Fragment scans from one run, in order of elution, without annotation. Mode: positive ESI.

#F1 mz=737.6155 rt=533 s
59.063,12.1
88.112,9.2
369.351,5.6
414.266,3.2
632.630,6.5
650.645,2.9
701.544,17.1
707.501,2.9
708.694,100.0
724.539,4.6
724.619,23.7
724.729,3.7
737.615,42.6

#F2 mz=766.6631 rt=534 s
88.112,3.4
184.072,3.7
264.265,3.7
369.351,4.0
579.532,2.9
632.630,13.0
638.651,2.9
650.636,3.1
701.542,16.6
708.694,100.0
724.527,2.5
724.566,2.1
724.615,23.1
724.729,3.2
737.471,2.9
737.613,71.2
737.743,54.5
766.666,15.2

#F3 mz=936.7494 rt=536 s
672.622,7.8
717.611,4.3
841.603,20.5
854.691,49.9
878.696,7.8
900.677,100.0
936.736,5.1

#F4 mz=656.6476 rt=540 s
252.267,2.8
264.268,38.5
282.278,6.2
614.623,6.5
632.630,100.0
656.645,35.2

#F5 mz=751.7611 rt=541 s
88.113,3.5
102.127,7.1
264.267,21.2
282.278,4.2
580.535,31.9
614.617,8.3
632.629,100.0
650.641,23.7
656.646,25.4
688.596,13.5
688.634,5.8
695.536,5.7
695.698,3.4
710.380,7.6
751.758,24.6

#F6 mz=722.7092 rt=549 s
59.062,19.6
264.267,4.4
628.636,3.7
639.619,6.8
646.645,38.8
664.656,8.9
674.507,2.4
674.637,100.0
722.709,99.0

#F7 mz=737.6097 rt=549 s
59.062,2.1
628.639,2.5
639.611,2.0
646.644,19.7
664.656,5.1
674.638,39.2
722.489,7.2
722.599,6.7
722.709,100.0
737.612,12.5

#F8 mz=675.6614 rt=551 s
360.352,20.7
640.626,100.0
675.660,15.0

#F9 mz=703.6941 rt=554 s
184.072,4.8
579.531,28.4
640.624,20.4
694.535,4.7
701.448,0.6
703.693,100.0

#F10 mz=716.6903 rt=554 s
59.063,33.6
579.533,5.1
640.626,5.7
703.567,13.8
703.694,100.0
716.688,70.3

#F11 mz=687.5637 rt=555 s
147.117,2.1
161.132,2.7
243.208,2.1
259.239,2.3
303.229,5.5
360.351,25.8
367.337,4.0
369.349,59.6
640.624,100.0
671.573,38.5
687.562,25.0

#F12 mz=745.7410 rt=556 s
88.113,43.8
184.071,3.1
343.224,7.0
360.348,4.9
369.349,64.9
640.623,26.7
671.570,24.6
687.539,2.4
687.565,9.2
706.602,7.6
706.697,4.1
706.723,3.2
711.560,100.0
711.645,10.6
723.512,3.1
723.628,12.7
723.716,4.0
745.735,24.4

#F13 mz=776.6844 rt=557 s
119.026,7.8
132.136,5.4
184.071,15.8
343.222,6.6
369.349,48.8
640.624,44.4
671.571,36.3
687.559,12.4
687.616,5.5
706.600,9.1
711.563,100.0
723.638,16.0
745.593,11.6
745.739,35.6
747.626,94.0
747.675,7.1
747.733,22.8
776.680,19.0

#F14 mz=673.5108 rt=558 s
358.338,2.3
367.334,21.9
370.351,2.4
638.611,13.4
642.629,2.1
643.632,100.0

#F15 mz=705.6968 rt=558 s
358.338,5.9
367.335,15.2
369.350,2.5
370.351,4.3
638.611,25.0
642.637,2.7
643.634,100.0
673.578,3.5
673.651,3.6
705.698,48.0

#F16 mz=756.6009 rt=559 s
184.071,5.6
355.249,12.6
358.338,2.7
367.333,11.4
369.351,2.9
370.355,2.4
373.258,5.2
397.297,2.0
638.609,18.4
643.634,67.0
673.577,5.5
673.643,2.5
687.679,4.4
696.580,21.5
705.574,6.5
705.697,56.7
714.600,1.8
756.598,100.0

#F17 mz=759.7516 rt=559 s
102.127,2.5
184.072,57.9
185.075,6.6
355.250,11.9
367.334,4.4
369.351,2.3
373.260,6.0
397.292,4.3
415.303,3.2
638.614,12.5
640.626,2.4
643.632,40.4
673.578,4.9
696.582,32.5
705.573,5.1
705.697,34.0
756.602,100.0
759.745,3.3

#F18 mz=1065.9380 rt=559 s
149.022,9.9
167.033,3.4
184.072,6.9
279.158,5.6
360.350,4.4
391.282,100.0
640.624,58.3
643.632,4.4
675.661,24.2
696.580,4.6
705.701,5.0
756.602,14.3
759.569,62.2
760.580,2.2
1065.933,20.3

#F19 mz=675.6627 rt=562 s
360.350,58.3
638.577,3.2
640.623,100.0
641.685,3.7
641.908,3.9
642.067,2.7
642.277,10.6
642.473,3.8
642.662,2.6
658.636,5.7
675.661,20.3

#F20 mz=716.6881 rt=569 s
59.062,2.5
277.213,2.3
295.228,5.5
369.350,27.5
663.443,2.1
663.569,7.7
680.616,100.0
708.509,2.6
708.624,39.0
716.685,5.3

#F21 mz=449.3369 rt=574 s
59.063,83.6
149.023,66.7
167.032,16.8
191.070,7.6
209.079,14.4
279.155,11.6
391.283,47.2
413.265,100.0
436.340,13.0
436.387,3.1
449.332,8.5

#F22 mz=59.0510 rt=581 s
59.062,100.0
59.070,18.6
59.276,6.3

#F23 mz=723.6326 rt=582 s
59.062,12.8
135.116,2.8
145.103,3.3
147.114,3.8
183.117,2.9
217.188,4.7
243.210,2.7
249.163,3.7
297.241,9.7
369.350,100.0
375.302,2.8
444.370,5.9
536.433,37.7
602.511,2.8
647.630,3.1
665.578,11.8
682.605,22.9
723.626,96.9

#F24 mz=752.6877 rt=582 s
88.113,5.3
297.241,5.7
369.350,52.9
444.374,7.2
536.437,19.0
602.524,2.7
665.585,2.8
682.610,11.2
723.622,100.0
752.686,18.4

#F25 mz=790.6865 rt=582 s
184.073,43.3
185.075,4.5
369.349,7.6
491.408,5.9
493.425,9.0
517.423,6.8
519.437,5.5
536.437,5.4
547.471,3.7
573.489,3.6
575.500,17.8
682.620,4.3
723.626,30.0
752.690,7.5
784.581,80.5
787.603,100.0
787.660,35.2
790.688,85.3

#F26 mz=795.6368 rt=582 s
184.073,9.5
369.351,2.8
491.406,6.9
493.423,11.0
517.426,9.3
519.439,7.6
545.454,3.5
547.471,4.0
573.481,2.9
575.500,17.0
603.532,3.3
723.627,15.9
784.581,49.3
787.600,52.9
787.660,20.7
790.615,7.9
790.689,66.9
795.643,100.0

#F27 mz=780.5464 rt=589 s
130.155,3.2
146.981,6.7
251.050,2.2
307.111,3.3
363.169,7.6
383.329,43.1
475.296,9.2
478.384,100.0
492.331,5.2
492.401,36.6
493.331,2.1
575.513,2.2
597.472,6.6
721.464,3.8
721.483,5.0
745.616,7.7
763.608,5.2
780.545,80.6

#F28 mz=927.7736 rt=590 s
59.062,3.5
571.471,16.1
573.485,18.0
575.501,97.3
577.515,29.7
597.486,14.1
599.497,5.2
601.514,2.4
603.529,3.2
613.482,4.0
833.702,2.3
851.709,14.1
868.733,62.3
869.717,18.1
883.741,27.5
886.743,100.0
927.773,46.8

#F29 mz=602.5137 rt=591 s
88.112,36.2
128.063,10.1
129.086,6.7
149.021,91.0
177.005,35.5
177.042,47.3
177.061,7.9
191.068,13.7
194.035,13.8
195.016,91.5
195.054,80.2
205.081,11.3
219.056,53.3
219.089,17.6
237.055,9.1
237.068,16.7
237.099,15.2
279.092,100.0

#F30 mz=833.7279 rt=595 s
263.236,2.4
519.437,32.1
521.453,72.7
545.453,14.4
547.469,73.2
573.485,41.2
575.500,21.7
601.516,19.5
797.655,2.0
801.690,7.0
818.718,100.0
833.723,13.0

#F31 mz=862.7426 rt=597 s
549.484,2.4
551.500,42.0
575.498,6.0
577.521,3.0
589.479,2.9
842.718,6.1
845.716,7.8
849.689,100.0
859.742,68.9
859.842,2.4
862.739,64.9

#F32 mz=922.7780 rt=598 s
59.062,1.2
549.482,1.6
551.501,28.7
575.500,3.6
577.512,2.5
589.482,1.8
600.504,2.2
601.507,2.6
603.525,1.6
624.504,1.8
625.505,2.7
842.727,1.5
845.718,4.2
849.690,26.3
859.739,19.6
862.731,45.4
905.742,2.9
922.774,100.0

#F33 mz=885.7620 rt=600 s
59.063,11.1
263.236,2.2
571.469,7.5
573.484,100.0
575.499,12.9
597.483,4.7
599.499,64.5
601.515,3.0
835.712,2.4
853.721,22.2
870.748,44.7
882.831,2.1

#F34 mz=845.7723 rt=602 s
545.454,14.4
546.458,28.3
547.471,51.6
548.474,91.0
549.486,33.9
550.490,60.0
571.471,17.9
572.474,41.6
573.486,42.1
574.490,100.0
576.505,18.8
599.501,15.2
600.505,41.6
602.521,22.5
806.561,12.7
806.720,21.8
810.700,10.3
828.713,61.9

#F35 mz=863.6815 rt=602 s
197.081,4.2
545.454,5.7
546.456,11.5
547.469,20.2
548.473,37.0
549.485,12.7
550.489,25.3
571.467,8.2
572.471,18.0
573.484,17.3
574.487,37.3
576.502,7.4
599.501,6.5
600.501,19.3
602.520,9.4
828.710,14.8
845.738,100.0
863.686,43.2

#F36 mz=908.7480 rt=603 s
573.488,2.5
598.492,2.5
599.496,7.9
600.505,14.2
601.506,17.4
602.519,3.0
603.525,3.6
877.725,2.0
881.746,8.7
894.750,17.0
898.777,100.0
908.746,13.1

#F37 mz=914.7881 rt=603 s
88.113,4.2
600.503,1.8
601.513,5.5
603.532,90.9
615.494,4.2
881.741,1.9
894.744,3.4
897.748,13.7
898.775,19.6
908.745,5.3
911.775,62.4
914.782,100.0

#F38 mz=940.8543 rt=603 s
88.114,68.0
601.516,5.4
603.531,100.0
615.496,4.6
629.546,3.3
897.744,15.0
898.775,10.5
908.751,3.1
911.770,37.5
914.777,87.1
928.727,34.6
928.823,14.4

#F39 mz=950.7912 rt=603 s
88.113,2.7
601.513,2.1
603.533,21.4
629.547,2.0
897.753,3.8
898.779,2.5
911.773,9.3
914.774,23.8
928.726,5.3
928.816,5.0
940.825,100.0
950.795,12.4

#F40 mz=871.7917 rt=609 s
549.483,17.6
550.488,30.4
571.468,14.7
572.472,29.5
573.484,50.1
574.487,100.0
575.500,41.1
576.503,79.2
578.518,12.5
597.484,24.3
598.488,59.5
599.500,26.2
600.503,62.6
602.518,14.0
832.731,8.1
836.713,10.7
854.725,94.1
868.956,6.9

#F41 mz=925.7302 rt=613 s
577.508,2.3
601.516,2.7
602.517,4.1
603.526,17.2
604.523,4.5
625.507,2.6
626.512,3.2
627.520,3.3
628.525,2.6
890.799,4.6
908.760,6.4
916.824,100.0

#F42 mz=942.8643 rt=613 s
88.114,66.4
916.825,4.9
925.787,22.4
928.737,100.0
939.815,3.0

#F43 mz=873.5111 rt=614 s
263.236,7.1
313.272,2.9
573.483,47.2
574.486,51.7
575.496,100.0
576.500,80.2
577.513,10.8
578.516,14.3
599.497,62.3
600.501,71.3
601.513,45.1
602.516,52.1
604.532,3.5
838.729,10.1
851.701,8.4
855.735,7.8
856.737,79.0
870.970,7.2

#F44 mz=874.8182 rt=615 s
263.235,3.4
264.239,2.3
573.483,11.8
574.487,37.5
575.494,70.4
576.501,100.0
577.504,69.8
578.517,7.4
579.521,5.9
599.499,16.8
600.502,59.4
601.506,60.8
602.518,34.0
603.521,31.0
839.733,5.1
856.738,4.1
857.743,57.5
871.966,4.4

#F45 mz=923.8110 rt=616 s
287.236,8.5
337.272,6.7
339.288,9.9
575.499,22.4
576.503,17.0
577.513,7.0
601.515,100.0
602.520,86.4
603.530,21.3
604.533,17.3
623.499,37.4
624.503,33.4
625.515,33.9
626.520,31.2
649.515,11.6
650.516,12.2
905.751,19.8
906.757,53.8

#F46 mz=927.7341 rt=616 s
339.287,2.3
575.497,3.5
576.502,5.3
601.513,14.5
602.517,24.5
603.532,3.5
604.533,5.5
623.497,5.5
624.503,10.9
625.512,4.8
626.517,11.5
650.517,4.2
906.756,12.0
922.780,4.8
923.782,100.0
927.736,62.6

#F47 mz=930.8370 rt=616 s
102.128,9.9
576.503,2.1
601.513,5.4
602.519,10.5
604.530,2.4
623.501,2.5
624.502,4.8
625.518,2.0
626.518,5.2
906.759,6.1
922.776,2.3
923.781,56.1
927.734,100.0
927.804,44.5
930.837,28.3

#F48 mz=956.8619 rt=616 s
60.083,1.6
102.129,67.7
601.513,3.2
602.516,5.2
623.499,1.5
624.502,2.9
625.511,1.4
626.517,2.2
906.754,4.2
922.784,1.5
923.781,31.6
927.735,56.9
927.807,28.9
930.745,7.0
930.835,26.9
939.758,3.6
956.857,100.0

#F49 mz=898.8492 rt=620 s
243.209,2.1
261.220,5.7
263.235,4.7
265.251,3.4
337.272,3.3
339.287,8.1
575.499,16.8
577.514,10.8
597.483,3.4
599.496,100.0
601.511,95.5
603.527,57.9
625.514,17.3
627.530,4.7
863.742,11.1
881.750,81.3
895.900,6.1

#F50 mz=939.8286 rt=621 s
59.062,28.7
265.250,2.6
339.286,4.6
575.500,9.2
577.514,7.5
599.498,92.6
601.514,100.0
603.529,36.4
625.514,9.8
627.529,2.8
863.742,3.9
881.750,20.3
898.776,15.4
936.789,2.8

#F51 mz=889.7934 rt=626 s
59.062,3.1
239.234,2.4
263.234,3.0
265.250,4.4
313.270,2.2
339.286,2.7
575.497,100.0
577.513,82.6
590.518,2.5
601.513,90.4
603.527,24.0
857.751,3.5
889.791,43.3

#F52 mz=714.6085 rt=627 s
135.116,7.2
147.117,2.8
161.130,3.0
175.145,3.3
203.175,2.2
287.276,3.2
369.348,53.8
577.514,100.0
714.613,14.8

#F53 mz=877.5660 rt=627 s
369.350,13.7
575.498,9.0
576.503,42.0
577.508,100.0
578.513,81.9
579.521,58.3
580.524,35.0
601.516,6.0
602.518,32.9
603.522,70.5
604.525,55.6
605.536,7.9
606.538,6.8
714.613,3.6
859.762,2.1
860.762,16.6
874.976,3.4

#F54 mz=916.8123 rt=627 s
578.518,2.4
610.867,2.8
611.875,28.5
612.880,100.0
613.886,70.1
614.892,6.9
879.732,13.2
899.781,15.0
914.396,2.2
916.810,13.8

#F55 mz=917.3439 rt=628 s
610.895,2.2
611.875,15.9
612.879,98.5
613.885,80.7
614.892,9.5
914.396,2.3
917.335,100.0

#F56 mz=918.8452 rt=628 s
612.880,16.3
613.885,100.0
614.889,68.9
615.895,4.9
917.335,2.9
918.839,5.7

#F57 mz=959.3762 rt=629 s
59.063,2.4
102.128,9.7
924.792,5.7
944.855,100.0
945.368,4.6
959.370,21.9

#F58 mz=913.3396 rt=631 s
264.267,3.0
369.350,32.2
591.530,3.0
592.534,3.0
607.850,6.6
608.857,82.3
609.863,100.0
610.869,80.4
611.875,53.6
612.881,31.6
613.886,12.9
688.596,14.1
894.857,6.9
895.859,15.4
910.394,2.8

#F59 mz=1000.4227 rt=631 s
102.128,5.8
608.857,23.4
609.863,27.3
610.870,22.8
611.874,14.9
612.882,9.1
613.888,3.7
894.851,2.2
895.862,4.9
913.315,100.0
913.798,8.8
1000.425,39.9

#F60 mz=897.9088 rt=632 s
265.251,2.1
563.498,87.5
565.513,8.5
575.498,11.9
577.513,33.0
589.513,42.6
591.527,6.9
603.529,30.1
845.751,2.9
862.779,100.0

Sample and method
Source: Homo sapiens
Study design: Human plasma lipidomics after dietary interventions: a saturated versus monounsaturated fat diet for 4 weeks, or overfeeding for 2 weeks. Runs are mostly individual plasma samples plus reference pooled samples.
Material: plasma
Project: Metabolomics Workbench ST000668 - GNPS - Diet manipulation on the lipidome
Tags: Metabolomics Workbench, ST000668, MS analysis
